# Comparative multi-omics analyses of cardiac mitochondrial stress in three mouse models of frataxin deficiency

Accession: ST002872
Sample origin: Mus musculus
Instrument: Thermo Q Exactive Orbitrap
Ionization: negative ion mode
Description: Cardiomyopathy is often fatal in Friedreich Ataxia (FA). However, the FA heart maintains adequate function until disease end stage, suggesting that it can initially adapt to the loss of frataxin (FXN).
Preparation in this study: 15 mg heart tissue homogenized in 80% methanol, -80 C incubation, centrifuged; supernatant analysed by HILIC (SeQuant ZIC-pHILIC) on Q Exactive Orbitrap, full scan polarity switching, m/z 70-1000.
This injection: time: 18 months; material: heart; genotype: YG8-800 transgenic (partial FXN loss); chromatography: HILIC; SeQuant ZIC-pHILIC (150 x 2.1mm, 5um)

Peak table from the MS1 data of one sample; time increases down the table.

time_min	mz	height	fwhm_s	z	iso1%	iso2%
11.56	156.998	4.8e4	74	-	-	-
11.56	379.977	3.9e4	8	-	-	-
11.56	139.040	3.9e4	13	-	-	-
11.56	134.025	3.9e4	71	-	-	-
11.56	435.039	2.3e4	8	-	-	-
11.58	484.116	1.1e5	13	-	-	-
11.58	413.080	7.4e4	13	-	-	-
11.58	455.095	7.4e4	10	-	-	-
11.58	152.002	7.2e4	11	-	-	-
11.58	503.112	7.2e4	16	-	-	-
11.58	327.997	6.4e4	11	-	-	-
11.58	150.001	4.7e4	27	-	-	-
11.58	172.061	4.6e4	18	-	-	-
11.58	174.946	3.6e4	10	-	-	-
11.60	145.998	2.8e5	10	-	-	-
11.60	416.141	2.3e5	8	1	20	-
11.60	166.018	9.3e4	11	-	-	-
11.60	397.988	7.7e4	13	-	-	-
11.60	250.019	7.6e4	14	-	-	-
11.60	365.063	7.1e4	7	-	-	-
11.60	486.092	6.9e4	11	-	-	-
11.60	204.033	6.7e4	10	-	-	-
11.60	650.214	6.0e4	11	-	-	-
11.60	228.036	4.7e4	8	-	-	-
11.60	526.168	4.2e4	6	-	-	-
11.60	100.987	3.1e4	48	-	-	-
11.60	137.010	2.8e4	47	-	-	-
11.62	302.055	8.5e4	9	-	-	-
11.62	160.025	7.4e4	23	-	-	-
11.62	372.971	7.3e4	28	-	-	-
11.62	218.010	4.8e4	10	-	-	-
11.62	387.045	4.1e4	7	-	-	-
11.62	152.071	2.7e4	30	-	-	-
11.62	281.248	2.5e4	14	-	-	-
11.62	176.035	2.3e4	13	-	-	-
11.62	429.050	2.3e4	9	-	-	-
11.64	320.011	2.9e5	17	-	-	-
11.64	122.025	2.1e5	33	-	-	-
11.64	213.017	9.0e4	14	-	-	-
11.64	634.153	7.2e4	7	-	-	-
